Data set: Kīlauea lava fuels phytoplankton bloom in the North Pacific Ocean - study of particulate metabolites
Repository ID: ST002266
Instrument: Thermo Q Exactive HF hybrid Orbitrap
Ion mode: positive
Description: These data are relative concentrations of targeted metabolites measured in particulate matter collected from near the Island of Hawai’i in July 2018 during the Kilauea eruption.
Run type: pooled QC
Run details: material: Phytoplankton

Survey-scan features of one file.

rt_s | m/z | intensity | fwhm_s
379 | 323.1280 | 6.2e4 | 3
379 | 203.1278 | 6.1e4 | 2
379 | 162.0676 | 4.2e4 | 2
379 | 282.1014 | 4.0e4 | 2
379 | 361.1971 | 6.7e4 | 3
379 | 102.0417 | 6.2e4 | 3
379 | 360.1906 | 6.0e4 | 2
379 | 359.1843 | 4.2e4 | 3
380 | 95.0497 | 4.3e5 | 9
380 | 156.9907 | 3.0e5 | 4
380 | 111.0206 | 7.4e5 | 2
380 | 171.0057 | 2.3e5 | 554
380 | 188.5635 | 2.0e5 | 19
380 | 99.0141 | 6.2e4 | 5
380 | 240.1390 | 5.0e4 | 58
381 | 197.0199 | 4.0e4 | 3
381 | 343.1728 | 5.3e4 | 2
381 | 338.2174 | 4.2e4 | 2
382 | 111.0206 | 7.4e5 | 2
382 | 198.1490 | 3.1e5 | 2
382 | 170.1540 | 4.6e4 | 2
382 | 261.2174 | 4.0e4 | 2
383 | 216.1595 | 2.0e5 | 3
383 | 296.1412 | 4.8e4 | 3
383 | 157.0860 | 4.6e4 | 11
383 | 135.1170 | 4.0e4 | 10
383 | 152.1434 | 4.0e4 | 2
383 | 102.0274 | 5.9e4 | 7
383 | 99.0141 | 5.9e4 | 3
383 | 123.0459 | 1.5e5 | 10
384 | 209.0768 | 5.7e4 | 19
384 | 156.9907 | 3.0e5 | 6
384 | 111.0206 | 7.0e5 | 2
384 | 94.5463 | 1.4e5 | 6
385 | 412.3047 | 1.2e5 | 3
385 | 197.0202 | 5.1e4 | 6
385 | 111.5381 | 5.2e4 | 19
385 | 356.2545 | 4.7e4 | 3
386 | 111.5220 | 6.1e4 | 3
387 | 149.0234 | 3.6e5 | 33
387 | 496.1809 | 4.2e4 | 3
387 | 111.0206 | 7.3e5 | 4
387 | 102.0422 | 7.0e4 | 5
387 | 95.0497 | 4.0e5 | 5
387 | 94.5464 | 1.3e5 | 6
388 | 157.0858 | 4.0e4 | 4
388 | 623.0076 | 4.9e4 | 3
388 | 201.1306 | 1.0e5 | 60
388 | 102.0275 | 6.3e4 | 6
388 | 625.0047 | 4.7e4 | 3
389 | 168.0162 | 5.6e5 | 569
389 | 304.2483 | 4.2e4 | 18
390 | 111.0206 | 7.0e5 | 5
390 | 123.0459 | 1.5e5 | 6
390 | 405.8071 | 1.0e5 | 2
390 | 197.0202 | 5.2e4 | 5
391 | 222.5765 | 5.1e4 | 2
391 | 99.0141 | 5.0e4 | 6
391 | 440.3123 | 2.0e5 | 3
391 | 157.0860 | 4.5e4 | 13
391 | 102.0430 | 4.1e4 | 4
392 | 111.0206 | 5.9e5 | 4
392 | 201.1462 | 6.7e4 | 59
392 | 111.5380 | 5.9e4 | 4
393 | 156.9907 | 3.1e5 | 3
393 | 202.1802 | 4.5e4 | 2
393 | 94.5461 | 1.7e5 | 8
394 | 123.0459 | 1.4e5 | 5
394 | 340.1898 | 5.1e4 | 3
395 | 94.5467 | 1.6e5 | 6
395 | 169.0088 | 7.6e4 | 22
395 | 387.1991 | 6.8e4 | 3
395 | 382.2437 | 1.0e5 | 3
396 | 156.9907 | 4.6e5 | 9
396 | 244.9574 | 1.2e5 | 4
396 | 141.9835 | 1.1e5 | 23
396 | 185.9648 | 1.1e5 | 2
396 | 246.9545 | 8.8e4 | 3
396 | 217.9787 | 4.9e4 | 4
396 | 112.5198 | 4.6e4 | 4
396 | 226.9912 | 4.5e4 | 5
396 | 254.9863 | 4.3e4 | 12
396 | 119.0858 | 3.9e4 | 31
396 | 197.0202 | 6.2e4 | 6
396 | 99.0141 | 5.5e4 | 3
397 | 208.1332 | 5.2e4 | 6
397 | 599.4017 | 4.3e4 | 2
397 | 95.0496 | 3.3e5 | 4
397 | 188.5634 | 1.6e5 | 2
397 | 300.2044 | 4.0e4 | 1
398 | 243.1592 | 5.3e4 | 2
398 | 181.1019 | 5.6e4 | 3
398 | 99.0140 | 4.9e4 | 4
398 | 282.1498 | 4.1e4 | 2
399 | 111.0206 | 8.2e5 | 9
399 | 265.1232 | 1.5e5 | 3
399 | 95.0496 | 3.8e5 | 2
399 | 94.5460 | 1.9e5 | 8
399 | 468.8469 | 8.7e4 | 3
400 | 188.5634 | 2.0e5 | 4
400 | 149.0234 | 3.3e5 | 12
400 | 90.0089 | 3.9e4 | 11
401 | 95.0496 | 3.7e5 | 2
401 | 280.1578 | 1.1e5 | 2
401 | 200.1645 | 5.3e4 | 7
401 | 343.2117 | 1.4e5 | 3
401 | 111.5379 | 4.8e4 | 4
402 | 373.1794 | 1.8e5 | 3
402 | 141.9835 | 6.6e4 | 10
402 | 99.0141 | 4.8e4 | 3
402 | 340.2597 | 1.3e5 | 2
402 | 679.5123 | 9.2e4 | 3
402 | 248.1645 | 4.2e4 | 3
402 | 102.0417 | 6.2e4 | 14
403 | 171.0345 | 8.0e5 | 366
403 | 205.0860 | 8.0e4 | 3
403 | 209.2013 | 4.3e4 | 43
403 | 99.0138 | 4.0e4 | 2
404 | 222.5761 | 5.7e4 | 5
404 | 195.1017 | 4.4e4 | 12
404 | 95.0496 | 3.6e5 | 3
404 | 412.7967 | 7.2e4 | 3
405 | 102.0422 | 5.3e4 | 8
405 | 99.0141 | 5.2e4 | 3
405 | 95.0496 | 3.6e5 | 1
405 | 102.0275 | 7.4e4 | 6
405 | 288.2170 | 6.6e4 | 3
405 | 197.0202 | 6.6e4 | 5
406 | 426.2700 | 2.2e5 | 2
406 | 431.2256 | 4.1e4 | 2
406 | 101.9847 | 9.2e4 | 369
406 | 169.0088 | 7.3e4 | 12
406 | 111.5221 | 6.3e4 | 5
407 | 156.9907 | 2.8e5 | 3
407 | 111.5379 | 4.3e4 | 8
407 | 222.5743 | 6.3e4 | 14
408 | 102.0275 | 6.5e4 | 4
408 | 188.5635 | 1.9e5 | 7
408 | 197.0200 | 4.9e4 | 3
408 | 90.5075 | 4.0e4 | 41
409 | 231.1431 | 8.2e4 | 3
409 | 99.0140 | 4.4e4 | 2
409 | 185.9647 | 1.0e5 | 2
409 | 254.9862 | 4.7e4 | 4
410 | 95.0496 | 3.5e5 | 7
410 | 141.9836 | 1.2e5 | 2
410 | 244.9574 | 1.0e5 | 3
410 | 111.5223 | 9.1e4 | 13
410 | 246.9545 | 6.2e4 | 6
410 | 420.2958 | 4.3e4 | 3
410 | 169.0860 | 7.4e4 | 4
410 | 197.0202 | 6.3e4 | 11
411 | 307.1177 | 1.7e5 | 3
411 | 169.0088 | 6.5e4 | 3
412 | 188.5635 | 1.8e5 | 4
412 | 102.0415 | 7.1e4 | 11
412 | 141.9835 | 6.5e4 | 3
412 | 126.5423 | 4.0e4 | 5
412 | 156.9907 | 3.1e5 | 3
412 | 102.0260 | 7.3e4 | 9
413 | 99.0140 | 3.9e4 | 3
413 | 142.0518 | 3.9e4 | 108
414 | 470.2964 | 2.8e5 | 2
414 | 222.5760 | 5.4e4 | 8
415 | 135.0966 | 4.7e4 | 2
415 | 111.0206 | 8.2e5 | 7
415 | 133.0841 | 1.1e5 | 3
415 | 134.0903 | 1.0e5 | 3
415 | 141.9834 | 6.2e4 | 3
415 | 170.4693 | 4.7e4 | 7
415 | 301.1789 | 4.4e4 | 3
415 | 412.7966 | 4.6e4 | 2
416 | 156.9907 | 2.9e5 | 5
416 | 303.8838 | 8.3e4 | 4
416 | 188.5634 | 2.0e5 | 5
417 | 190.0582 | 4.3e4 | 30
417 | 111.0206 | 7.5e5 | 3
417 | 95.0496 | 3.9e5 | 6
417 | 261.1097 | 7.0e4 | 4
417 | 105.0339 | 4.3e4 | 8
418 | 176.5538 | 4.1e4 | 20
418 | 172.0378 | 5.1e4 | 189
418 | 149.0234 | 3.4e5 | 21
418 | 469.3387 | 6.8e4 | 4
419 | 188.5634 | 2.7e5 | 3
419 | 227.1278 | 9.6e4 | 3
419 | 262.0496 | 4.9e4 | 12
419 | 209.0768 | 7.4e4 | 8
419 | 183.1395 | 4.3e4 | 8
420 | 396.8018 | 1.5e5 | 2
420 | 102.0275 | 6.1e4 | 2
420 | 111.0205 | 5.5e5 | 1
420 | 111.5411 | 2.9e5 | 182
421 | 156.9907 | 2.9e5 | 3
421 | 513.3252 | 9.4e4 | 3
421 | 102.0413 | 7.8e4 | 11
421 | 169.0088 | 8.0e4 | 39
421 | 141.9835 | 7.4e4 | 7
421 | 111.0206 | 6.7e5 | 4
421 | 514.3225 | 2.9e5 | 2
422 | 246.1701 | 6.9e4 | 3
422 | 413.2886 | 6.0e4 | 2
422 | 111.5379 | 4.8e4 | 18
422 | 192.1384 | 1.1e5 | 4
422 | 502.3015 | 4.7e4 | 3
422 | 157.0860 | 3.9e4 | 8
423 | 197.0202 | 6.0e4 | 5
424 | 222.5739 | 6.1e4 | 6
424 | 239.1279 | 9.8e4 | 4
424 | 141.9833 | 5.7e4 | 2
424 | 111.0206 | 7.1e5 | 4
424 | 156.9907 | 2.8e5 | 5
424 | 111.5222 | 7.2e4 | 19
424 | 99.0142 | 4.6e4 | 4
425 | 163.0754 | 1.5e5 | 4
425 | 261.1098 | 1.0e5 | 3
425 | 396.8017 | 4.6e4 | 3
425 | 219.1431 | 6.7e4 | 3
426 | 188.5635 | 2.2e5 | 9
426 | 246.2429 | 8.9e4 | 7
426 | 119.0858 | 4.3e4 | 17
426 | 151.0052 | 3.8e4 | 1
427 | 456.2748 | 3.8e5 | 3
427 | 141.9834 | 7.0e4 | 4
427 | 197.0199 | 4.9e4 | 3
427 | 297.2061 | 5.1e4 | 2
427 | 102.0420 | 7.6e4 | 8
427 | 102.0271 | 7.5e4 | 7
427 | 200.9913 | 6.2e4 | 17
428 | 558.3490 | 2.6e5 | 3
428 | 157.0859 | 4.1e4 | 4
429 | 148.1059 | 1.1e5 | 3
429 | 111.5380 | 4.7e4 | 4
429 | 223.1380 | 8.8e4 | 3
430 | 112.0375 | 4.6e4 | 10
430 | 156.9907 | 2.8e5 | 3
430 | 99.0142 | 4.9e4 | 4
431 | 315.1581 | 4.2e4 | 3
432 | 188.5635 | 1.9e5 | 7
432 | 149.0234 | 3.1e5 | 7
432 | 102.0274 | 6.7e4 | 5
433 | 637.3082 | 1.0e5 | 2
433 | 413.2887 | 6.3e4 | 2
433 | 111.5379 | 3.9e4 | 6
433 | 453.3439 | 1.0e5 | 3
433 | 102.0412 | 7.0e4 | 3
433 | 253.1436 | 5.7e4 | 2
434 | 602.3752 | 1.9e5 | 2
434 | 199.1329 | 4.6e4 | 4
434 | 212.1646 | 6.0e5 | 3
434 | 184.1698 | 6.5e4 | 3
435 | 230.1752 | 4.5e5 | 3
435 | 217.1435 | 7.9e4 | 2
435 | 337.1436 | 7.7e4 | 3
435 | 275.2331 | 6.0e4 | 2
435 | 252.1570 | 5.5e4 | 2
435 | 166.1591 | 4.6e4 | 2
435 | 189.5887 | 4.5e4 | 2
435 | 111.5379 | 3.8e4 | 4
435 | 469.8310 | 3.8e4 | 4
435 | 158.1540 | 1.6e5 | 24
435 | 153.1274 | 4.5e4 | 5
435 | 169.0754 | 3.9e4 | 2
435 | 111.0206 | 7.1e5 | 9
435 | 170.4694 | 4.9e4 | 8
435 | 190.9794 | 4.2e4 | 122
436 | 209.0598 | 5.1e4 | 2
436 | 156.9907 | 2.9e5 | 5
436 | 135.1169 | 4.3e4 | 6
436 | 92.5228 | 4.2e4 | 24
437 | 287.1408 | 4.9e4 | 3
437 | 99.0141 | 4.8e4 | 3
438 | 188.5635 | 1.7e5 | 3
438 | 222.5745 | 6.7e4 | 18
438 | 157.0859 | 4.5e4 | 2
438 | 453.3439 | 8.4e4 | 2
438 | 111.5380 | 4.8e4 | 2
438 | 141.9835 | 7.5e4 | 12
439 | 111.0206 | 6.8e5 | 2
439 | 646.4014 | 1.1e5 | 2
440 | 156.9907 | 3.0e5 | 4
440 | 111.5374 | 4.5e4 | 6
440 | 102.0415 | 7.3e4 | 19
440 | 102.0275 | 7.0e4 | 7
441 | 342.2640 | 1.9e5 | 3
441 | 124.0427 | 1.6e5 | 1
441 | 99.0138 | 4.5e4 | 4
442 | 156.9907 | 4.6e5 | 2
442 | 141.9835 | 9.4e4 | 5
442 | 185.9647 | 9.4e4 | 1
442 | 226.9912 | 4.4e4 | 9
442 | 222.5764 | 4.5e4 | 4
442 | 191.1067 | 4.3e4 | 4
443 | 356.2797 | 5.1e4 | 3
443 | 690.4275 | 6.9e4 | 2
444 | 216.1958 | 1.7e5 | 3
444 | 157.0860 | 4.5e4 | 8
445 | 197.0202 | 6.7e4 | 20
445 | 198.1854 | 5.7e4 | 4
445 | 466.2287 | 7.8e4 | 2
445 | 141.9835 | 8.2e4 | 4
446 | 95.0496 | 3.3e5 | 3
446 | 156.9907 | 3.0e5 | 2
446 | 167.1430 | 5.2e4 | 3
446 | 111.0206 | 7.5e5 | 9
446 | 185.1537 | 5.0e4 | 4
447 | 102.0275 | 7.0e4 | 3
448 | 220.0789 | 8.9e4 | 20
448 | 156.9906 | 2.8e5 | 2
448 | 188.5635 | 1.8e5 | 6
448 | 295.1505 | 8.3e4 | 27
449 | 95.0496 | 2.6e5 | 4
449 | 199.5657 | 6.5e4 | 18
449 | 99.0140 | 4.6e4 | 2
449 | 111.0234 | 4.0e4 | 4
449 | 297.1473 | 4.0e4 | 3
449 | 156.9907 | 3.0e5 | 4
449 | 141.9835 | 6.0e4 | 3
450 | 99.0140 | 5.4e4 | 1
450 | 509.8862 | 4.8e4 | 2
450 | 260.1134 | 1.0e5 | 27
451 | 149.0234 | 4.1e5 | 20
451 | 90.0089 | 4.0e4 | 13
451 | 199.0295 | 8.4e5 | 361
452 | 102.0418 | 6.9e4 | 3
452 | 99.0141 | 4.8e4 | 3
452 | 102.0266 | 8.1e4 | 4
452 | 157.0859 | 4.1e4 | 4
452 | 162.9982 | 3.9e4 | 8
453 | 286.1569 | 1.1e5 | 3
453 | 102.0918 | 9.8e4 | 28
453 | 156.9907 | 2.9e5 | 3
453 | 141.9834 | 7.6e4 | 2
454 | 111.0206 | 7.3e5 | 2
454 | 188.5635 | 1.8e5 | 7
454 | 95.0496 | 2.7e5 | 5
454 | 330.1800 | 5.3e4 | 4
454 | 141.9833 | 5.1e4 | 4
455 | 200.0329 | 6.2e4 | 204
456 | 111.0206 | 6.5e5 | 2
456 | 99.0138 | 4.0e4 | 2
456 | 169.0088 | 6.4e4 | 8
456 | 329.1739 | 3.9e4 | 3
456 | 156.9907 | 3.0e5 | 3
456 | 484.2698 | 2.1e5 | 3
457 | 247.2462 | 3.4e5 | 21
457 | 99.0141 | 4.6e4 | 4
458 | 202.2166 | 7.6e4 | 25
459 | 295.1414 | 3.9e4 | 3
459 | 214.1802 | 8.7e4 | 8
460 | 198.1854 | 7.5e4 | 4
460 | 102.0415 | 6.7e4 | 9
460 | 274.9932 | 6.7e4 | 372
460 | 249.1486 | 5.8e4 | 2
460 | 267.1592 | 1.5e5 | 3
460 | 156.9907 | 4.0e5 | 4
462 | 197.1537 | 7.4e4 | 4
462 | 342.1734 | 4.2e4 | 2
462 | 99.0140 | 5.0e4 | 2
463 | 197.0202 | 7.2e4 | 13
463 | 170.4694 | 6.8e4 | 4
463 | 156.9907 | 4.7e5 | 6
463 | 303.8839 | 1.1e5 | 3
463 | 141.9835 | 7.8e4 | 3
463 | 185.9647 | 7.6e4 | 3
463 | 200.9913 | 5.7e4 | 74
463 | 190.9827 | 4.8e4 | 3
463 | 226.9912 | 4.4e4 | 2
464 | 131.0351 | 4.1e4 | 7
464 | 110.0281 | 3.9e4 | 8
464 | 102.0410 | 8.9e4 | 14
464 | 99.0139 | 4.6e4 | 3
465 | 141.9835 | 9.4e4 | 4
465 | 222.5759 | 6.3e4 | 3
465 | 176.5537 | 4.8e4 | 3
465 | 180.5746 | 4.4e4 | 6
465 | 380.0953 | 7.7e4 | 4
465 | 274.0897 | 7.6e4 | 3
466 | 370.0665 | 1.4e5 | 5
466 | 209.0768 | 1.0e5 | 5
466 | 190.0582 | 5.2e4 | 7
466 | 167.5485 | 1.1e5 | 8
466 | 348.2746 | 9.1e4 | 3
466 | 372.0634 | 5.6e4 | 8
466 | 209.5730 | 4.5e4 | 4
466 | 95.0496 | 2.9e5 | 8
467 | 196.5498 | 7.6e4 | 6
467 | 189.0597 | 8.7e4 | 8
467 | 99.0140 | 4.3e4 | 3
467 | 169.0088 | 7.7e4 | 20
468 | 102.0274 | 7.1e4 | 7
469 | 149.0234 | 3.1e5 | 11
469 | 141.9834 | 5.2e4 | 2
469 | 290.2690 | 5.2e4 | 11
469 | 103.0344 | 3.9e4 | 36
470 | 309.1309 | 1.3e5 | 3
470 | 304.1756 | 1.0e5 | 3
470 | 113.0600 | 9.4e4 | 3
470 | 357.1687 | 5.8e4 | 3
470 | 156.9907 | 3.7e5 | 5
